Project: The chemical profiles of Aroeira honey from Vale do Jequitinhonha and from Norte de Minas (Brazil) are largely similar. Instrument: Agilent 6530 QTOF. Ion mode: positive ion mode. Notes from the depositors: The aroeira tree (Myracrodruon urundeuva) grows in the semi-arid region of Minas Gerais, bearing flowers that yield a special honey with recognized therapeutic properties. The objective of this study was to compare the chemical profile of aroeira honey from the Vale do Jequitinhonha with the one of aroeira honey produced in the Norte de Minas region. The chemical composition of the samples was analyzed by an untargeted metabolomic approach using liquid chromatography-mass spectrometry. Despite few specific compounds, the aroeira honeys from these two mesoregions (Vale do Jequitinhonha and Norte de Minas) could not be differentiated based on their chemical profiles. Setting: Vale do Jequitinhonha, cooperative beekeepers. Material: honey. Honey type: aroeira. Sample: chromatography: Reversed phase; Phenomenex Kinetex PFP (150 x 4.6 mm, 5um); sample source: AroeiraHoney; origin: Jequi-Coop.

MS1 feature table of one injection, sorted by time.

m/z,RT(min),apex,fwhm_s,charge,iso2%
262.143,6.93,1.9e3,6,-,-
339.156,6.93,1.8e3,13,-,-
382.147,6.93,1.7e3,6,-,-
177.103,6.93,1.5e3,5,-,-
122.966,6.93,1.3e3,3,-,-
237.087,6.93,1.3e3,5,-,-
158.060,6.93,4.8e3,12,1,-
231.083,6.93,1.1e3,5,-,-
294.134,6.94,1.5e3,8,-,-
109.102,6.94,1.1e3,16,-,-
390.180,6.95,3.5e3,5,-,-
349.175,6.95,1.3e3,3,-,-
176.091,6.95,1.2e3,4,-,-
265.024,6.96,1.8e3,34,-,-
134.942,6.96,1.3e3,11,-,-
250.108,6.98,2.9e3,4,1,-
146.061,6.98,2.8e3,9,-,-
145.076,6.98,1.7e3,5,-,-
191.082,6.98,1.4e3,4,-,-
118.919,6.98,3.9e3,130,-,-
264.128,6.99,1.6e3,4,-,-
329.141,6.99,1.6e3,3,-,-
161.061,6.99,1.5e3,10,-,-
116.932,6.99,1.3e3,14,-,-
353.301,7.00,1.1e3,3,-,-
529.156,7.00,1.1e3,4,-,-
414.270,7.01,1.3e3,28,-,-
116.070,7.02,1.2e3,10,-,-
227.126,7.03,1.9e3,5,-,-
141.002,7.03,1.3e3,17,-,-
202.097,7.03,1.2e3,3,-,-
204.102,7.04,1.6e3,9,-,-
176.087,7.04,1.1e3,4,-,-
333.144,7.04,1.1e3,4,-,-
170.995,7.04,1.1e3,6,-,-
206.117,7.05,2.1e3,5,-,-
252.125,7.05,1.4e3,7,-,-
333.103,7.05,1.3e3,4,-,-
217.105,7.06,4.6e3,25,-,-
395.183,7.06,2.0e3,4,-,-
329.172,7.06,1.5e3,6,-,-
196.096,7.06,1.2e3,4,-,-
353.305,7.06,1.2e3,8,-,-
317.116,7.07,1.2e3,3,-,-
441.802,7.07,1.1e3,16,-,-
260.094,7.08,1.8e3,4,-,-
231.083,7.08,1.2e3,10,-,-
178.123,7.08,1.1e3,12,-,-
315.156,7.09,1.4e3,31,-,-
136.076,7.09,1.4e3,8,-,-
121.029,7.09,2.4e3,21,-,-
152.903,7.09,1.5e3,56,-,-
185.111,7.09,1.4e3,19,-,-
140.957,7.09,1.3e3,15,-,-
289.156,7.10,3.7e3,4,-,-
329.144,7.11,2.8e3,5,1,-
303.142,7.11,1.3e3,18,-,-
132.081,7.13,5.0e3,6,-,-
446.202,7.13,1.6e3,8,1,-
512.372,7.13,1.3e3,5,-,-
103.055,7.14,4.1e3,5,-,-
309.096,7.14,2.4e3,5,-,-
189.102,7.14,1.1e3,5,-,-
107.049,7.15,2.7e3,6,-,-
123.100,7.15,1.3e3,16,-,-
108.046,7.15,1.1e3,6,-,-
145.078,7.15,1.9e3,3,-,-
382.150,7.15,1.6e3,13,-,-
529.157,7.15,1.3e3,4,-,-
276.123,7.16,4.5e3,4,-,-
107.072,7.17,1.7e3,28,-,-
371.121,7.18,1.4e3,5,-,-
105.034,7.19,1.1e3,4,-,-
190.085,7.20,2.5e3,8,-,-
339.106,7.20,2.5e3,14,-,-
345.108,7.20,1.3e3,6,-,-
285.152,7.20,2.2e3,7,-,-
121.085,7.20,1.3e3,11,-,-
144.101,7.20,1.2e3,14,-,-
273.097,7.20,1.1e3,6,-,-
391.186,7.21,1.7e3,3,-,-
152.981,7.21,1.4e3,46,-,-
144.079,7.22,1.2e3,7,-,-
240.943,7.23,3.0e3,143,-,-
151.112,7.23,1.1e3,4,-,-
445.796,7.23,1.1e3,30,-,-
279.157,7.25,1.2e3,3,-,-
158.084,7.25,1.1e3,6,-,-
289.096,7.25,1.4e3,5,-,-
232.093,7.26,1.3e3,5,-,-
134.059,7.26,1.1e3,2,-,-
133.053,7.27,5.0e3,4,-,-
117.058,7.27,4.8e3,6,-,-
123.116,7.27,2.3e3,16,-,-
315.157,7.27,1.3e3,13,-,-
266.104,7.27,1.3e3,4,-,-
149.059,7.28,4.0e3,6,-,-
166.087,7.28,3.1e3,5,-,-
180.087,7.28,2.3e3,4,-,-
133.927,7.28,2.0e3,24,-,-
